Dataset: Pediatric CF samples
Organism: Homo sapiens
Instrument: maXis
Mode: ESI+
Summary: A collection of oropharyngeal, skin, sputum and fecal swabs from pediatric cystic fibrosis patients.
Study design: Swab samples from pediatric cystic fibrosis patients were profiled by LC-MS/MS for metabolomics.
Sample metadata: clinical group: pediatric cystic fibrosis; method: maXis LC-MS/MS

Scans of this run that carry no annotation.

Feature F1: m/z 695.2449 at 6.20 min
337.105 22
338.107 5
381.129 100
382.133 22
383.136 5

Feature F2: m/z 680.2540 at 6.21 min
337.104 49
338.106 15
365.134 100
366.138 24
367.142 6
381.128 4

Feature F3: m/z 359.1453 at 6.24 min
105.034 97
105.068 7
106.037 7
121.030 65
154.932 22
163.075 100
164.077 8
172.942 26
179.068 9
180.081 9
190.952 33
208.965 7
342.134 7
343.156 6

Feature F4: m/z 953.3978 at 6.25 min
85.063 7
163.108 9
213.119 7
251.124 8
351.192 9
529.269 9
571.276 8
605.240 8
635.334 8
671.427 9
684.284 7
893.370 18
951.386 9
953.401 100

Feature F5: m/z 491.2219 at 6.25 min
125.097 13
184.076 18
207.134 11
207.162 10
211.067 10
233.081 11
261.112 15
271.110 18
280.155 12
297.105 11
369.184 16
376.142 16
489.299 11
491.223 100

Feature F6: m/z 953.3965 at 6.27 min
86.100 7
261.106 7
381.128 7
391.222 8
410.234 7
438.724 7
452.253 9
452.819 7
570.623 7
572.286 9
610.004 7
742.196 7
744.716 7
953.393 100

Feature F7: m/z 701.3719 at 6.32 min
81.072 5
163.073 6
184.069 5
185.069 4
211.146 6
263.239 5
337.107 11
385.209 4
387.182 7
387.206 5
389.196 6
407.056 5
539.313 5
701.370 100

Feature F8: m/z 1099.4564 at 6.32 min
289.178 4
337.102 20
365.138 5
381.137 7
478.261 6
487.258 5
537.283 13
858.938 4
885.961 5
930.432 4
978.872 5
1094.511 4
1095.500 6
1099.458 100

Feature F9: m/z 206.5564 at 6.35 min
85.025 12
105.034 62
119.088 10
160.988 28
164.040 13
179.002 17
180.008 27
181.033 19
184.003 27
185.006 13
197.012 100
197.058 12
198.016 10
202.019 27

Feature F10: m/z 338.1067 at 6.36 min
105.033 83
106.036 20
135.117 19
149.058 41
150.062 15
151.066 21
152.066 34
160.987 31
217.029 19
219.019 40
223.020 15
229.046 18
234.039 16
338.105 100

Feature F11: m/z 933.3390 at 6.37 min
469.044 4
619.224 100
619.316 2
620.226 32
621.221 10
623.220 2
637.232 20
638.241 8
639.237 2
669.331 4

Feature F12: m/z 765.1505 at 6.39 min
337.099 3
371.078 2
389.097 2
451.035 37
452.040 6
453.033 4
469.046 100
470.049 22
471.044 6

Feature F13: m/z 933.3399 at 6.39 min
619.222 100
620.225 31
621.228 7
637.237 16
638.237 8
669.329 3

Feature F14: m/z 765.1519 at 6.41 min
451.035 28
452.042 7
453.038 3
469.045 100
470.050 22
471.041 7

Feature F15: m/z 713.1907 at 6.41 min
149.058 3
215.020 2
285.061 3
337.102 9
371.080 4
389.090 9
399.074 100
400.078 27
401.077 4
403.071 2
411.057 9
417.085 68
418.089 11
420.063 3

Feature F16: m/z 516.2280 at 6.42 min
105.034 6
124.997 4
149.060 17
184.072 100
208.057 4
293.068 3
311.074 4
334.094 7
337.273 4
356.109 46
357.113 8
358.066 26
359.069 4
371.079 3

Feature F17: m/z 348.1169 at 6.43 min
105.033 38
107.037 7
135.120 8
149.060 100
150.063 13
163.078 14
197.011 9
199.036 6
206.130 6
207.057 8
207.107 6
218.121 6
225.058 7
295.097 9

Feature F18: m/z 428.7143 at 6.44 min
86.098 10
105.033 18
112.065 9
114.094 16
149.059 100
150.068 14
202.104 10
281.097 9
326.105 11
329.088 15
337.274 16
375.063 12
426.161 18
428.717 12

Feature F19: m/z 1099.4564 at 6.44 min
234.138 3
337.103 16
473.020 5
474.018 4
491.032 30
520.341 3
537.300 4
597.301 7
713.903 3
785.214 4
839.406 4
980.448 3
1040.430 4
1099.462 100

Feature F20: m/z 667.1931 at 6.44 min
149.060 5
337.104 100
338.106 20
339.110 3
351.085 3
351.120 6
352.085 2
353.077 38
354.079 9
355.071 3
373.226 5
665.441 4

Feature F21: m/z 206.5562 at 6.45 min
71.951 5
77.040 22
105.034 100
106.037 9
160.991 42
165.993 11
179.001 45
184.004 12
186.007 6
197.010 75
197.044 6
198.013 17
199.046 23
202.016 22

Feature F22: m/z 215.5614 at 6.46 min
76.967 5
105.033 100
105.063 4
106.040 9
133.975 4
160.992 34
161.992 5
179.002 47
182.043 5
184.006 16
197.011 63
198.016 6
202.014 9
211.023 4

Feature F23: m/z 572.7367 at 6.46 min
133.083 5
149.063 5
163.077 2
261.108 43
262.112 5
313.273 8
337.104 100
338.108 11
415.684 4
455.187 2
473.195 16
474.203 3
555.354 2
555.411 4

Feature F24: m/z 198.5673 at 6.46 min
77.040 17
105.035 100
106.038 13
119.042 9
145.015 16
163.023 9
165.994 17
181.031 40
182.042 8
183.037 20
184.042 7
189.001 9
189.038 7
197.011 19

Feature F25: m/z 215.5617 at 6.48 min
105.033 100
105.057 9
160.991 35
161.994 6
179.003 32
180.006 4
184.007 4
184.994 3
197.012 50
197.049 3
197.176 3
199.045 4
201.127 5
202.017 4

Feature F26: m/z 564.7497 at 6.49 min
145.095 10
149.058 26
151.085 10
166.080 10
333.028 9
334.098 15
336.114 10
337.103 100
338.106 19
398.146 10
399.076 12
436.706 10
478.114 10
493.094 10

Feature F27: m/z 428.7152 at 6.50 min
105.033 41
149.060 52
215.018 7
245.031 13
263.043 8
271.072 100
285.065 13
329.089 7
331.041 7
337.267 9
355.101 9
359.055 7
420.210 7
428.715 8

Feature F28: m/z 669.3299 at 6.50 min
167.067 8
337.104 26
338.109 19
353.077 78
354.080 15
355.080 11
355.212 26
357.189 10
371.209 8
373.225 100
374.229 29
391.235 65
392.233 12
669.325 15

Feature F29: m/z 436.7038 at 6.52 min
104.108 63
105.032 22
149.060 27
184.073 93
240.097 100
271.141 32
280.146 27
296.055 24
334.091 24
337.201 97
355.216 27
371.076 19
373.223 34
436.701 25

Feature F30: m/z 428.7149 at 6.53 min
105.033 54
149.059 54
184.072 27
225.059 13
263.043 21
271.073 100
311.074 15
329.082 29
337.274 19
355.103 23
356.101 13
357.055 16
357.100 13
357.244 23

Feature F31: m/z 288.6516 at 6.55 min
104.108 10
105.033 27
106.034 6
130.999 12
149.059 100
150.060 8
160.037 7
172.960 6
174.983 7
184.072 6
212.996 6
215.013 6
226.010 7
242.061 8

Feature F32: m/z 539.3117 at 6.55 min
104.107 29
135.078 4
146.981 6
235.089 4
269.133 4
275.148 4
337.103 4
337.269 12
353.091 4
471.347 4
483.247 100
484.246 9
502.319 4
539.310 13

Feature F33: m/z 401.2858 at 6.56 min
85.098 3
105.032 7
149.059 9
179.002 4
181.032 3
199.041 3
215.022 12
217.026 3
225.069 3
265.038 4
285.028 3
285.062 5
289.101 3
401.284 100

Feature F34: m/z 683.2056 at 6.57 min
233.077 100
234.081 13
235.085 4
337.102 18
338.106 11
353.097 92
354.102 15
365.135 30
366.138 19
367.140 8
369.062 5
371.091 3
387.071 6
405.078 5

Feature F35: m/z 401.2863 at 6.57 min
105.032 5
106.037 2
149.059 7
149.134 3
150.063 3
151.029 2
163.080 2
201.041 3
215.019 11
230.068 3
233.069 4
237.104 3
284.104 3
401.286 100

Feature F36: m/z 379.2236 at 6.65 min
105.030 9
124.088 12
135.082 9
149.060 25
163.024 12
175.017 100
193.024 14
215.027 12
249.086 8
277.134 8
291.132 10
339.184 9
358.162 9
359.228 10

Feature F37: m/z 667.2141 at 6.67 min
233.077 3
337.103 83
338.105 15
351.119 100
352.121 23
353.089 2
353.127 4

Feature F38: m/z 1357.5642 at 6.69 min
337.105 14
338.129 5
365.127 5
678.406 4
712.934 4
795.370 4
917.473 4
1155.531 4
1216.535 5
1300.214 4
1352.602 7
1353.630 6
1354.602 5
1357.573 100

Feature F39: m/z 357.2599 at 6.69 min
105.035 100
105.062 8
119.050 10
121.067 7
149.058 23
151.147 6
163.077 29
177.091 27
178.997 5
205.018 6
259.153 9
331.217 8
340.230 6
357.259 66

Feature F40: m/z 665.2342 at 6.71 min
335.124 2
337.103 65
338.107 11
339.113 2
345.176 2
351.119 100
352.123 22

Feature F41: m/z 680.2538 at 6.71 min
337.103 13
338.109 3
351.119 100
352.122 19
353.127 4
365.135 27
366.140 6

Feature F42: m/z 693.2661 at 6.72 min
133.086 4
337.107 3
345.182 3
351.120 66
352.123 12
353.124 3
365.135 100
365.247 2
366.139 14
367.095 2
367.147 4
690.280 3

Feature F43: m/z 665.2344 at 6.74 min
323.198 4
335.121 2
337.103 69
338.108 14
345.177 15
351.119 100
352.124 19
353.119 3

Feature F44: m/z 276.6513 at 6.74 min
104.107 75
105.108 11
112.988 22
124.999 15
151.044 12
167.021 20
184.073 100
190.960 22
198.967 15
210.964 12
213.003 11
216.979 26
228.978 22
239.014 19

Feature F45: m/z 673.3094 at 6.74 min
104.105 7
133.083 2
149.060 8
163.075 15
215.041 3
227.133 2
233.197 2
289.116 8
345.178 100
346.181 17
351.119 19
352.126 4
496.346 3
515.304 6

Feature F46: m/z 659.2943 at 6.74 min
104.107 2
149.059 11
163.073 3
215.043 2
289.117 9
331.188 2
337.103 10
338.102 3
345.179 100
346.184 16
351.125 4

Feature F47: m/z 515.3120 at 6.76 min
104.108 18
105.034 8
113.059 3
133.084 2
146.980 4
149.059 100
150.062 6
193.085 19
313.274 4
351.140 4
459.246 48
460.245 2
478.330 4
515.309 4

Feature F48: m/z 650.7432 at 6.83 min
89.060 3
133.085 13
177.112 12
188.102 3
221.137 4
247.204 5
283.173 3
291.229 7
335.256 3
337.103 100
338.105 15
365.134 14
366.138 4
451.231 3

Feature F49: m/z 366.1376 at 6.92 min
79.052 17
89.063 20
105.034 70
133.097 13
157.058 19
163.071 28
177.107 20
183.075 17
219.022 24
221.059 15
240.116 13
255.112 14
293.094 16
366.138 100

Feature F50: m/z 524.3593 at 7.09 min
105.033 30
133.086 3
163.075 64
164.078 6
247.205 4
293.120 13
294.120 4
354.137 74
355.137 20
383.133 10
487.158 100
488.161 40
489.159 19
490.162 4

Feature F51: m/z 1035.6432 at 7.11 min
133.085 3
691.312 45
692.319 23
693.317 15
694.312 5
709.319 6
710.333 6
711.343 2
1014.664 3
1030.694 2
1031.690 11
1032.695 9
1033.705 3
1035.644 100

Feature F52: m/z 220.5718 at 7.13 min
77.040 8
105.034 78
105.065 4
106.036 9
135.118 4
160.991 18
179.003 16
184.005 9
197.009 34
201.006 4
202.011 10
215.022 100
216.024 11
219.017 4

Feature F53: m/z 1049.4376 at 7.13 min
705.326 3
707.291 100
708.290 38
709.293 14
710.300 5
725.300 16
726.302 8

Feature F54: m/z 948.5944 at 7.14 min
89.065 3
99.045 2
291.229 3
292.251 2
324.163 2
365.133 6
383.146 2
568.344 2
607.753 2
651.320 3
927.609 3
944.625 7
945.656 2
948.590 100

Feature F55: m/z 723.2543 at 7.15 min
133.085 2
184.073 2
365.137 4
381.108 100
382.112 21
383.109 11

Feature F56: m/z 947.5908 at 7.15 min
133.086 6
177.110 3
291.231 3
292.238 4
293.240 4
365.129 3
366.138 3
534.745 3
676.282 3
926.592 2
943.627 7
944.641 7
945.641 2
947.590 100

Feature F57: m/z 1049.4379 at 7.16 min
365.139 3
707.290 100
708.296 38
709.293 13
710.303 3
711.295 2
725.299 12
726.316 6

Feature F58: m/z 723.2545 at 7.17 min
133.087 7
177.109 3
247.207 3
291.226 4
365.136 4
381.109 100
382.111 25
383.108 12
721.454 4

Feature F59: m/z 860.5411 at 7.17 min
147.084 2
177.111 2
365.132 2
366.143 2
383.215 3
390.208 2
411.128 2
434.227 2
515.308 4
516.311 3
517.015 2
857.512 2
857.585 2
860.542 100

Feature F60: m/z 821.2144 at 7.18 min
133.085 4
163.076 5
357.031 3
365.134 13
366.135 7
375.040 11
376.048 5
479.069 37
480.069 9
497.077 100
498.074 16
499.077 8
817.518 9
819.498 3

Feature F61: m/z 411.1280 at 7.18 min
95.048 7
97.030 8
98.983 15
105.035 100
106.037 10
107.119 8
163.075 33
164.081 12
174.131 8
199.042 36
215.022 9
239.064 13
247.120 8
366.120 9

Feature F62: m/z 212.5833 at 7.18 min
105.033 80
105.067 6
106.038 5
119.033 5
123.048 4
135.051 4
145.016 6
149.058 6
181.036 20
183.035 12
199.045 100
200.048 21
201.043 17
203.055 6

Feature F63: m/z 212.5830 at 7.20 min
77.009 5
99.034 4
105.033 64
145.018 3
149.062 9
163.025 8
179.002 9
181.039 10
182.994 3
189.039 3
199.044 100
200.047 19
201.041 14
204.068 3

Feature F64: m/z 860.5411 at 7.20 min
111.097 4
120.090 3
133.087 10
175.105 4
177.111 5
249.185 4
343.227 3
365.139 6
514.007 4
516.173 5
517.178 4
856.584 4
858.050 4
860.541 100

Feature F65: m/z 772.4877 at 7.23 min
133.085 7
184.072 4
221.136 4
323.081 4
365.133 34
366.138 5
427.105 42
428.110 14
429.103 7
433.229 4
445.118 15
446.117 6
497.071 5
772.490 100

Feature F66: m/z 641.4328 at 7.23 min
87.046 8
133.085 40
163.075 12
177.112 29
188.103 8
219.119 7
221.135 17
261.220 14
305.249 20
306.255 7
365.135 44
377.234 6
633.422 6
639.407 100

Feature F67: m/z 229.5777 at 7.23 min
78.044 4
105.033 47
105.067 4
106.037 6
112.992 5
147.983 3
160.990 26
165.996 3
179.000 9
184.006 4
197.011 35
202.013 7
215.022 100
216.028 3

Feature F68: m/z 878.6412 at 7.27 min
89.064 8
133.085 71
177.111 42
178.117 7
221.138 14
265.162 9
267.180 9
271.267 7
315.290 15
365.136 10
397.243 8
861.621 23
862.627 13
878.644 100

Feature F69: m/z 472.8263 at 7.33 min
87.045 8
109.102 5
133.085 27
149.060 15
177.112 23
221.138 10
261.104 12
275.152 15
283.177 13
293.160 7
309.192 7
333.191 6
470.290 6
471.139 100

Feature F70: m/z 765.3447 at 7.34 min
133.089 2
291.233 2
365.135 100
366.137 22
367.138 3
423.197 40
424.202 5

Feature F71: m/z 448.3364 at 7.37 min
89.059 20
105.033 18
133.085 60
149.061 100
150.063 28
163.074 12
177.111 93
209.059 12
221.063 11
221.136 19
245.148 11
265.164 19
283.096 13
433.187 16

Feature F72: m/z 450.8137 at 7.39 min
89.061 69
105.033 26
133.087 100
149.059 73
177.112 98
241.212 61
289.158 32
331.155 41
333.187 29
415.183 28
416.189 31
433.191 57
437.231 23
449.210 29

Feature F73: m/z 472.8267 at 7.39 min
89.061 21
131.072 6
133.086 35
149.060 14
177.112 39
199.123 13
221.138 13
233.073 6
251.053 7
261.110 8
333.185 12
377.211 6
399.277 7
471.140 100

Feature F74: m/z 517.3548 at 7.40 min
89.061 35
124.081 13
133.087 98
177.114 100
188.103 14
221.137 23
283.179 11
309.185 11
333.184 20
377.215 16
419.224 19
421.242 11
515.167 41
515.366 33

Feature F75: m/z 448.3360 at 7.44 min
89.060 29
131.071 9
133.086 100
177.111 55
183.211 11
221.138 32
239.147 13
283.171 28
331.175 7
333.184 17
371.205 7
377.211 13
433.190 15
445.338 13

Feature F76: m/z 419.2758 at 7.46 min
105.034 11
151.003 8
163.051 5
163.077 8
169.015 8
178.998 4
199.096 2
261.120 2
293.133 4
363.181 4
399.204 2
407.213 2
417.216 9
419.275 100

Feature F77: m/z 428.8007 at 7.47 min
85.101 23
89.058 47
121.067 19
133.088 100
144.079 25
146.092 23
166.088 17
177.111 49
221.140 51
247.081 18
333.188 26
371.219 21
406.760 18
411.322 19

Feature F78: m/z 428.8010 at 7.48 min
89.059 52
131.064 23
133.086 100
177.112 90
207.055 17
221.142 21
222.144 21
233.067 16
289.165 19
309.186 17
377.225 38
393.200 16
393.318 20
406.270 16

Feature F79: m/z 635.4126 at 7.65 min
108.093 1
128.068 1
139.018 2
148.997 1
303.110 2
319.226 2
337.105 16
338.106 4
575.407 3
591.381 3
592.378 2
632.416 4
633.420 22
635.412 100

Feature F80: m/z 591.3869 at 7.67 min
120.064 1
149.061 2
157.102 2
161.130 1
240.184 1
261.104 2
296.188 2
318.197 1
337.108 3
356.278 1
407.184 2
547.345 2
589.388 16
591.386 100

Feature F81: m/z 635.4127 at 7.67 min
232.216 2
295.198 2
337.104 18
338.108 3
356.282 2
365.128 3
417.122 2
429.178 2
591.376 7
592.373 2
597.346 2
632.420 14
633.416 40
635.412 100

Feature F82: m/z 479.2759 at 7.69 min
133.085 6
137.000 33
147.021 5
155.011 3
191.010 19
193.063 3
200.994 10
219.005 100
220.008 7
237.016 8
275.065 4
283.177 3
293.077 7
349.140 3

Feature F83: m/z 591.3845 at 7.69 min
102.067 2
233.075 3
279.166 2
285.061 2
296.188 2
365.132 3
409.342 2
411.361 2
431.363 2
503.332 2
531.397 3
547.352 5
589.391 47
591.387 100

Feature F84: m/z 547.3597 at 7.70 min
213.114 5
233.080 8
251.090 4
253.197 4
307.078 4
311.257 5
327.242 4
331.106 3
337.102 40
338.108 6
487.357 5
503.330 4
545.361 22
547.359 100

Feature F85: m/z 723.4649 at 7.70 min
166.089 2
209.082 1
291.193 2
337.104 3
355.278 2
369.216 2
377.213 1
444.803 2
495.235 2
720.481 3
721.376 2
721.472 8
721.507 7
723.464 100

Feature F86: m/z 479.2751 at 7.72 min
89.061 12
133.085 24
136.999 42
173.001 5
177.113 11
191.011 25
200.993 14
219.005 100
220.011 9
237.013 9
275.068 4
283.175 15
293.079 7
465.379 6

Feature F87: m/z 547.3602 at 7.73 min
95.083 3
98.073 3
117.090 14
164.919 4
239.037 3
249.229 3
311.142 4
318.707 3
337.102 12
459.293 5
487.352 9
503.318 5
545.366 57
547.360 100

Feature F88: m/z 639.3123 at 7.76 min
269.132 3
325.196 100
326.202 14
327.202 2
337.103 68
338.108 6
339.105 3
341.174 10
635.404 3
636.414 16
637.413 11

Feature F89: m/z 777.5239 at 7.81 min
355.280 87
356.284 17
389.170 5
423.250 2
445.231 100
446.233 21
447.237 3

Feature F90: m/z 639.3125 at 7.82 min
325.196 100
326.199 18
337.103 70
338.107 15
339.110 4
636.422 3

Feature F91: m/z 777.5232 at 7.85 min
355.280 89
356.283 19
357.285 3
389.166 5
445.231 100
446.235 27
447.235 4
